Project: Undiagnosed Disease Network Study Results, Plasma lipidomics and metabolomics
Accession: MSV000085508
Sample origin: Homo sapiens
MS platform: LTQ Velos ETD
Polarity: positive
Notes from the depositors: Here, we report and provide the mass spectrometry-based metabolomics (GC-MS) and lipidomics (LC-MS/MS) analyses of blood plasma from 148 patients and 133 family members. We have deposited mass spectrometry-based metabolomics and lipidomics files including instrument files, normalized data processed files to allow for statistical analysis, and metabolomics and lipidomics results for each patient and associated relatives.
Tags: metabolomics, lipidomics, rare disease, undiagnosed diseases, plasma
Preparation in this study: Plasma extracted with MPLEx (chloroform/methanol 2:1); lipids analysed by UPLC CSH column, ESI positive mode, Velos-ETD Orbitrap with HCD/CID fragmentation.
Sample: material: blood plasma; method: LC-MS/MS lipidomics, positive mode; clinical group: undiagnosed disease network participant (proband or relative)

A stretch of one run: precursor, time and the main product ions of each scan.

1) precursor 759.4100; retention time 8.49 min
**Large (>20%)** 284.2657 283.2624
**Small (<20%)** 701.3560 401.2075 184.0727 177.1117 133.0856

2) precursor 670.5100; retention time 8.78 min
**Large (>20%)** 653.5768 614.3639 283.3077
**Small (<20%)** 652.8961 613.3969 415.3818

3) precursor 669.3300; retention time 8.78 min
**Large (>20%)** 669.3282 613.2667 557.2048 369.1815
**Small (<20%)** 313.1191 283.1087 245.0932 181.0256

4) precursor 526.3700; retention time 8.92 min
**Large (>20%)** 526.3758 186.0773 185.0766 184.0730 104.1066
**Small (<20%)** 508.3653 507.3634 105.1099

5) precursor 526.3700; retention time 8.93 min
**Large (>20%)** 508.3554 507.3828 184.0250
**Small (<20%)** 506.4493 185.9987 185.0308

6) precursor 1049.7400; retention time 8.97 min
**Large (>20%)** 526.3751 525.3726 524.3696 184.0729 104.1066
**Small (<20%)** 508.3651 507.3622 506.3591 258.1095 186.0772 185.0765 124.9995 105.1099

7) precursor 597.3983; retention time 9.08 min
**Large (>20%)** 219.1511
**Small (<20%)** 580.3599 579.5961 578.6008 524.1296 203.1249

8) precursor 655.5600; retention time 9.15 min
**Large (>20%)** 599.2505 375.1825 301.2103
**Small (<20%)** 637.4144 573.4142 543.1872 395.2042 393.1922 377.1995 374.1912 373.1626 369.1807 309.2774 104.9918

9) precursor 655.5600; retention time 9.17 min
**Large (>20%)** 638.4449 637.3720 599.1660 377.2036 375.1453 301.1592
**Small (<20%)** 611.4610 597.2761 595.4271 579.4498 573.4643 525.3061 374.1425 373.1904

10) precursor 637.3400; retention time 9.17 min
**Large (>20%)** 637.3419 581.2901 581.2192 353.1871
**Small (<20%)** 525.2291 525.1663 393.0855 357.2233 356.2182 355.2148 297.1246 241.0620 165.0308

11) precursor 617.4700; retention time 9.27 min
**Large (>20%)** 339.2204 337.2175
**Small (<20%)** 599.4612 335.2130

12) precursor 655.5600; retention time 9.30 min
**Large (>20%)** 375.1826
**Small (<20%)** 637.4160 599.2496 543.1865 393.1932 377.1991 374.1899 373.1646 369.1826 301.2119

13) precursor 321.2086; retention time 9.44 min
**Large (>20%)** 303.1892
**Small (<20%)** 304.1520 302.2390 285.2033 279.2273 277.2542 275.2407 263.1534 261.0616 233.2410 195.1098 193.2051 177.1262 123.0993

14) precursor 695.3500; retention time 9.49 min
**Large (>20%)** 695.3448 648.9471 641.0035 580.1168 478.6631 457.1905 429.3667 414.2904 413.2870 333.7245 321.2092 260.1833 257.9207 219.7675

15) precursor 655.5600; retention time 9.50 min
**Large (>20%)** 638.3073 599.2534 543.1907 375.1829 369.1818
**Small (<20%)** 487.1269 374.1891 373.1629 313.1183 299.1863 283.1093

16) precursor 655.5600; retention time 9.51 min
**Large (>20%)** 638.3862 599.2789
**Small (<20%)** 637.7473 543.2983 375.2164 373.2077 369.2254

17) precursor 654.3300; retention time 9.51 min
**Large (>20%)** 637.3038 598.2218 542.1594
**Small (<20%)** 597.2162 541.1567 410.0654 409.0593 391.1964 374.1909 373.1875 330.0983 329.0964 321.2084 296.1980

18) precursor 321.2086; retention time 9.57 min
**Large (>20%)** 303.1924
**Small (<20%)** 293.2614 285.1068 279.1919 277.2112 275.2234 263.1724 261.0971 251.1419 209.1038 195.1734 151.1335 123.0239 109.0978

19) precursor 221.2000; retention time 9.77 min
**Large (>20%)** 203.1395 163.0478
**Small (<20%)** 193.2014 179.1490 177.1591 175.1935 164.1182 151.0883 150.0041 149.1425 133.0444 125.0770 123.0878 109.1011

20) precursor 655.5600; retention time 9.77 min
**Large (>20%)** 599.2515 375.1823
**Small (<20%)** 638.2066 637.4080 543.1877 393.1931 374.1927 373.1626 369.1797 313.1235 281.1337 271.8999 248.8343 181.0834

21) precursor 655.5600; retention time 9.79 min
**Large (>20%)** 637.5048 599.3394 375.3340 373.1887
**Small (<20%)** 638.5228 611.2028 600.4188 597.4590 595.4328 567.4141 543.3552 465.4593 374.2871 369.2523

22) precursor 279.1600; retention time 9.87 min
**Large (>20%)** 261.1689 243.1428 204.9967 148.9680
**Small (<20%)** 223.1067 219.1096 209.1101 195.1087 181.1671 151.0542 137.0551 123.0783 109.0897 95.0439

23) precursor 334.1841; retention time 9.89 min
**Large (>20%)** 317.1830 316.3063 171.0127 169.0719 167.0713 148.9571 122.9864 115.0274 112.9971 111.0811 109.0709 101.0761 97.0993
**Small (<20%)** 99.0647

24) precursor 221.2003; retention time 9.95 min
**Large (>20%)** 203.1612 162.9803
**Small (<20%)** 193.1763 179.0169 175.1400 165.0891 161.0118 159.0835 151.0667 147.0977 133.1145 125.0887 123.1004 113.0593

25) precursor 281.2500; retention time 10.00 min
**Large (>20%)** 263.2433 245.2613
**Small (<20%)** 235.2264 221.1763 207.1787 197.1616 193.1969 183.1872 179.1339 169.1211 165.1019 155.1301 125.0767 111.0739

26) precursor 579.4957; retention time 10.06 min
**Large (>20%)** 561.5338 391.3777
**Small (<20%)** 560.6399 543.4912 525.4820 435.4738 421.3820 407.3779 403.3961 377.3546 373.3501 263.1990 185.0853 171.0252

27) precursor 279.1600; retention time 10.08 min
**Large (>20%)** 261.1996 243.2277 205.0356 148.9991
**Small (<20%)** 233.2838 223.2645 209.2341 195.1807 191.1062 165.0678 151.0733 137.0925 123.0944 109.0414

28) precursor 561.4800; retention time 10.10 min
**Large (>20%)** 543.4634 525.4483 449.3478
**Small (<20%)** 542.4435 524.4476 463.3707 445.3739 435.3374 433.3797 431.3635 419.3498 417.3656 405.3580 307.2565

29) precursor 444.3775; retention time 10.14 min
**Large (>20%)** 427.2677 426.5143 409.1295
**Small (<20%)** 399.1549 385.0933 383.9577 381.1448 369.1619 367.3174 359.1932 325.3397 314.2281 311.3669 276.9790

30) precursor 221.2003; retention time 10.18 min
**Large (>20%)** 204.0982 203.1210 179.1696 163.0796 161.1016
**Small (<20%)** 193.2120 189.2343 175.1694 165.0829 149.1435 147.1622 136.9824 133.0626 111.0276

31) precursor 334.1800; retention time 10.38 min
**Large (>20%)** 317.2451 299.2453
**Small (<20%)** 316.2449 278.2147 252.2862 250.2575 238.1949 226.1693 224.1396 210.1756 198.0490 184.1201 170.1512 109.0820

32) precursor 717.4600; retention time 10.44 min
**Large (>20%)** 700.4786 644.4142
**Small (<20%)** 699.5081 643.2543 588.3632 532.2137 410.1910 191.1064

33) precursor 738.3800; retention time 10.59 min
**Large (>20%)** 721.5682 720.5835 719.5465 703.6058 680.5484 678.4839 653.2656 548.3530 465.4413 439.4255
**Small (<20%)** 679.4067 637.2548 577.4374 549.2969

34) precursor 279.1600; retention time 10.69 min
**Large (>20%)** 261.1260 243.1750 204.9834 148.9456
**Small (<20%)** 233.0686 223.1458 219.1465 209.1661 195.1003 191.0674 167.0296 151.0367 137.0324 123.0459

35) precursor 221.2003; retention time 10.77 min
**Large (>20%)** 203.1951 179.0291 175.2251 161.1181
**Small (<20%)** 193.0611 177.1784 165.0292 163.0316 162.0664 159.1534 137.0280 123.0922 113.0704 99.1378

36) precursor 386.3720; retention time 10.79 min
**Large (>20%)** 369.2360 368.3297
**Small (<20%)** 351.2242 341.2849 330.1103 327.1321 326.1594 323.2289 311.1596 301.0946 298.1812 283.1305 255.0616 254.1624

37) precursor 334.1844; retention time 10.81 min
**Large (>20%)** 317.3261 316.3502 299.3728 169.0205 101.0969
**Small (<20%)** 171.0905 167.0163 157.0478 149.0641 115.0511 113.0030 108.9991 99.0865 97.0247

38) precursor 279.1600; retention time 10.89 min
**Large (>20%)** 261.2212 205.2133 149.0083
**Small (<20%)** 223.2368 219.1693 195.1657 191.1937 181.1558 167.0452 165.1837 151.1743 137.1416 123.0465 109.0997

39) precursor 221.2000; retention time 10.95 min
**Large (>20%)** 203.0932 175.1621 163.0623
**Small (<20%)** 204.1439 193.1312 179.2084 165.0455 161.1077 149.1560 147.1288 137.1400 133.1304 112.9913 109.0802

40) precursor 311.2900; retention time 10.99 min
**Large (>20%)** 293.2373 251.0577
**Small (<20%)** 294.2356 283.1521 275.2105 265.3203 253.1588 249.2371 223.1115 209.1794 181.0377 151.1182 123.0188 95.1141

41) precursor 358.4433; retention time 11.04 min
**Large (>20%)** 341.2197 323.2648
**Small (<20%)** 342.0058 317.2292 313.3839 301.3637 298.1495 283.1463 270.2344 235.0403 230.1787 210.0505 169.2150 92.0428

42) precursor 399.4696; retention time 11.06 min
**Large (>20%)** 381.2741 299.1480
**Small (<20%)** 382.3045 376.4140 363.2123 353.2599 341.1948 339.2213 311.2164 296.3260 269.1808 267.1689 255.1179 199.0722

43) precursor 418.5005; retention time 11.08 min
**Large (>20%)** 376.4548 358.4442
**Small (<20%)** 377.4578 375.4481 357.4386 180.1017

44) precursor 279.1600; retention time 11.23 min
**Large (>20%)** 261.1475 243.2584 205.0110 167.0030 148.9215
**Small (<20%)** 223.0718 219.0957 209.0932 195.0629 179.1347 151.1082 137.1095 123.0599 109.0506

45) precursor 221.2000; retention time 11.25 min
**Large (>20%)** 203.1210 175.1151
**Small (<20%)** 204.1701 189.0367 179.1031 165.2003 163.0840 161.0458 152.1020 147.1467 145.1020 133.0559 123.0991 111.1177

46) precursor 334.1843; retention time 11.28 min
**Large (>20%)** 317.1217 316.2560 299.1324 171.0782 169.0114 148.9259 114.9886 112.9755 101.0040 97.0574
**Small (<20%)** 167.0156 111.0270 108.9681 98.9595

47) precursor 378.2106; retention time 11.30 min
**Large (>20%)** 361.2529 360.2487 343.2350 113.1087
**Small (<20%)** 342.3827 318.2043 315.1419 157.0170 155.0500 141.0091 123.0704 114.9975 99.0526 97.1234

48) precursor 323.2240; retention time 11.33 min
**Large (>20%)** 305.2543 263.1430
**Small (<20%)** 287.2650 281.1550 277.3315 265.3055 223.1920 209.1061 193.1084 179.2226 169.1906 168.1189 136.9586 123.0172

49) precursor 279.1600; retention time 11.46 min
**Large (>20%)** 261.1693 243.1709 205.0245 166.9765 148.9754
**Small (<20%)** 223.2619 219.1920 209.0755 195.1250 165.1003 151.1237 137.0916 123.0869 95.0455

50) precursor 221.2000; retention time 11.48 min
**Large (>20%)** 203.1281 175.1644
**Small (<20%)** 204.2159 193.0346 177.2155 164.1103 163.1451 161.1815 159.2010 136.9306 133.0253 125.0788 119.0698 113.0824

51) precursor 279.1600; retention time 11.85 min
**Large (>20%)** 261.1669 243.1782 223.0704 205.0137 167.0180 148.9486 137.0331
**Small (<20%)** 209.0830 195.1580 191.2206 165.1165 151.0789 123.0333 95.0951

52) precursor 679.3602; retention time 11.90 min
**Large (>20%)** 662.6239 661.6472 643.6747 621.2814 619.2495 523.4416 422.2771 415.2267 332.2663 317.8925
**Small (<20%)** 622.4693 591.4587 549.3849 489.0605

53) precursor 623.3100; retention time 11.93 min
**Large (>20%)** 623.3149
**Small (<20%)** 435.1584 434.1558 433.1530 379.0961 378.0939 377.0898 321.0282 296.1118 295.1087 244.9967 239.0468 148.1196 147.1166

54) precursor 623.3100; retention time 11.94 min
**Large (>20%)** 567.3112 566.3345 511.2366 510.2418 435.2236 434.2176 433.2144
**Small (<20%)** 455.2630 454.1899 378.1393 377.1471 352.2350 336.2459 272.3047

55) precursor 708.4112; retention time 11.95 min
**Large (>20%)** 621.2769
**Small (<20%)** 691.5098 690.4603 650.2622 648.6087 647.9341 634.4260 623.4341 622.2718 591.2911 578.3467 505.4256 450.0873 371.2597

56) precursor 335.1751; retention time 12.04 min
**Large (>20%)** 279.0756 271.1895 243.1388 223.0058
**Small (<20%)** 317.2240 305.1300 295.1785 281.0675 277.1125 231.1414 215.1003 213.1412 204.9938 193.0493

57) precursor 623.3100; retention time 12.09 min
**Large (>20%)** 623.3151
**Small (<20%)** 567.2565 511.1916 435.1584 434.1559 433.1530 379.0966 378.0939 377.0898 322.0291 296.1114 244.9973 148.1196 147.1165

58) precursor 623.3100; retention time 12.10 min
**Large (>20%)** 567.2662 566.3129 511.2013
**Small (<20%)** 510.1999 435.1727 434.1494 433.1914 337.1805 336.1784 335.1862 273.1828 272.1876 271.1638 242.1258

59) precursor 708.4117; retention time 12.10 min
**Large (>20%)** 691.4474 690.4445 623.5384 621.4391 371.2272
**Small (<20%)** 678.1735 672.6661 650.4456 649.7959 648.4061 645.3357 605.6647 590.8246 461.4485

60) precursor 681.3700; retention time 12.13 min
**Large (>20%)** 263.2555 262.2521
**Small (<20%)** 681.3654 622.3108 519.4935 518.4923 502.4994 501.4855 500.4814 280.2629 250.2518 213.8249 177.1114 133.0862

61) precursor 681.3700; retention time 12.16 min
**Large (>20%)** 673.1222 663.5838 662.7658 622.4510 621.4008 519.5363 518.5807 501.4715 500.5130 263.2001 262.1887
**Small (<20%)** 664.4584 551.4469 503.5755

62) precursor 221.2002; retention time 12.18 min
**Large (>20%)** 203.1377 179.1219 175.1451 163.0315
**Small (<20%)** 204.2366 193.1384 180.1262 177.0878 165.1576 161.1421 151.1367 147.0081 123.0625 121.1010

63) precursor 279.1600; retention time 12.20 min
**Large (>20%)** 261.1357 243.1171 223.0841 209.1015 204.9980 166.9691 148.9505
**Small (<20%)** 219.1376 195.0685 181.1381 165.0334 151.1440 137.0334 122.9881

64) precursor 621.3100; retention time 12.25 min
**Large (>20%)** 565.2426 509.1909
**Small (<20%)** 453.1752 433.1754 343.2201 335.1463 279.0871 271.1920 243.1375 241.1739 215.0726

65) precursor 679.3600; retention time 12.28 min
**Large (>20%)** 662.5920 661.4033 621.3344 619.4015
**Small (<20%)** 670.1188 635.3756 605.4966 594.2202 591.5767 581.3828 565.3149 549.3222 547.3226 457.3635

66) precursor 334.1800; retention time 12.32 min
**Large (>20%)** 317.2301 316.3584 171.0704 169.1451 149.0754 115.0909 113.1358 101.0155 99.0048 97.0580
**Small (<20%)** 155.1190 131.0210 111.1155 109.0700

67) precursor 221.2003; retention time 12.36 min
**Large (>20%)** 203.1653 175.1029 161.1284
**Small (<20%)** 204.0330 193.1945 191.1260 179.0736 177.1250 165.1963 163.1652 137.0460 125.0445 112.9785 111.0251

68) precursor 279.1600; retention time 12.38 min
**Large (>20%)** 261.1631 243.1735 205.0666 167.0200 148.9582 137.0600
**Small (<20%)** 223.1250 219.1446 209.1653 195.1147 151.1258 123.0233 109.0256 95.0152

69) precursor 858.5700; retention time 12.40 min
**Large (>20%)** 849.4537 841.5818 840.5264 823.5472 822.4803 777.3955 773.5095 728.5074
**Small (<20%)** 801.4596 799.0634 781.7590 742.7169 603.5079 541.4216

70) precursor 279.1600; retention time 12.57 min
**Large (>20%)** 261.1171 243.1455 223.0731 209.1602 204.9687 166.9610 151.0623 148.9258 137.0180
**Small (<20%)** 219.1301 195.0584 181.1167 122.9877 109.0714

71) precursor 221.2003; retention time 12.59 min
**Large (>20%)** 203.1481 175.1357
**Small (<20%)** 206.1504 185.2272 179.1708 177.1374 162.1613 161.1971 151.1339 149.1634 139.0424 137.1445 113.0878 111.0505

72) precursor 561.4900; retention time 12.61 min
**Large (>20%)** 543.5203 542.5095 525.5129
**Small (<20%)** 477.4283 463.3907 449.4522 445.4284 435.4821 433.4753 431.4575 419.5086 417.4091 405.3961 307.3511

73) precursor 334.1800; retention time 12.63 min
**Large (>20%)** 317.1809 316.3093 171.1570 169.1108 167.1588 149.0524 123.1636 115.0972 113.0113 111.0395 109.0944 101.0559 99.0825 97.0589

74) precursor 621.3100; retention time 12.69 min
**Large (>20%)** 621.3085
**Small (<20%)** 591.2990 565.2464 535.2365 509.1842 479.1733 453.1218 433.1534 377.0905 335.1765 279.1140 271.2052 215.1428 117.0097

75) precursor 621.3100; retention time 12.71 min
**Large (>20%)** 565.3180 509.2408
**Small (<20%)** 591.4348 433.1741 377.1288 335.1963 271.2371 241.1877

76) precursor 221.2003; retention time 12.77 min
**Large (>20%)** 203.1788 175.1933
**Small (<20%)** 206.1438 204.0889 193.1611 179.1982 177.1917 165.1576 164.2041 163.1637 161.9603 161.1082 149.0441 133.0672

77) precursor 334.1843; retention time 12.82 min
**Large (>20%)** 317.1146 316.3179 299.1576 204.1197 171.0428 169.0512 149.0133 141.0618 123.0089 114.9691 113.0194 109.0968 101.0261 96.9919

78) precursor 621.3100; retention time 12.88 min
**Large (>20%)** 565.2784 509.1914
**Small (<20%)** 603.3812 564.6668 453.1786 433.1300 377.1707 335.1548 279.0831 271.1612 241.1633 215.0930

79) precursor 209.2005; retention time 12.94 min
**Large (>20%)** 191.0281 167.0358 148.9560
**Small (<20%)** 191.9223 181.1631 176.9009 173.1419 163.1143 153.0232 152.1134 150.9977 139.1095 135.0669 121.1151

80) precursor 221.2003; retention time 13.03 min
**Large (>20%)** 203.0978 179.0889 175.0754
**Small (<20%)** 204.1325 193.2111 165.1242 163.1259 161.0473 135.1695 133.0717 121.1060 113.1367 110.9969 109.0923

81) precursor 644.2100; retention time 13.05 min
**Large (>20%)** 627.4319 626.4707 595.0526 459.2551
**Small (<20%)** 635.7560 625.6110 608.7493 585.5045 584.3417 559.2198 447.0724 373.2140 357.0548 355.0141

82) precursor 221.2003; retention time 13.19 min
**Large (>20%)** 203.1036 175.1571
**Small (<20%)** 203.9071 193.1210 179.0768 177.1090 163.0928 161.0416 159.1012 147.1369 125.0434 119.0402 112.9905 109.0419

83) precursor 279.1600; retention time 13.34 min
**Large (>20%)** 261.1815 205.0107 166.9791 149.0110
**Small (<20%)** 243.2540 233.2068 223.2007 221.1365 219.1891 209.1598 179.1825 151.1213 137.0570 123.1601

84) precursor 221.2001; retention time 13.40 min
**Large (>20%)** 203.1078 193.1091 179.0994 175.2207 163.0854 161.1089 109.0454
**Small (<20%)** 204.2320 177.1152 162.1766 136.1552 124.9934 113.1485 111.0669

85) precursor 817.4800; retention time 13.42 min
**Large (>20%)** 557.4240 535.4487 282.9733
**Small (<20%)** 800.6617 575.4693 264.9934

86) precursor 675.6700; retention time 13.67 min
**Large (>20%)** 185.0764 184.0728
**Small (<20%)** 338.3409 321.3144 303.3033 186.0771

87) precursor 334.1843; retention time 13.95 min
**Large (>20%)** 317.2187 316.2225 171.1652 169.0942 167.0142 148.9453 122.9993 115.0916 113.0257 109.0543 101.0446 99.0857 97.1010
**Small (<20%)** 299.3082

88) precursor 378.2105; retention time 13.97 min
**Large (>20%)** 360.3175 114.0574
**Small (<20%)** 361.2527 346.2994 318.3180 317.6664 248.1896 157.0835 123.0906 115.0575 101.0609 99.0619 97.0563 96.0646

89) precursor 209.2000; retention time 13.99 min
**Large (>20%)** 191.0990 182.0998 167.0519 149.0345
**Small (<20%)** 192.0924 177.2002 173.0914 163.1902 153.1977 151.1833 147.1489 139.0829 135.0286 113.0835

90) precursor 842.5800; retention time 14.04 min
**Large (>20%)** 825.5792 824.6333 784.4573 783.6346 782.4288 757.5980 754.5038
**Small (<20%)** 823.9269 744.4695 722.7928 659.9077 657.6250 562.4340 453.2999

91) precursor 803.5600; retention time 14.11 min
**Large (>20%)** 786.4858 220.0949 219.0874
**Small (<20%)** 785.5926 784.5998 730.4919 729.5693 562.1031 221.1552 204.1681 203.1328
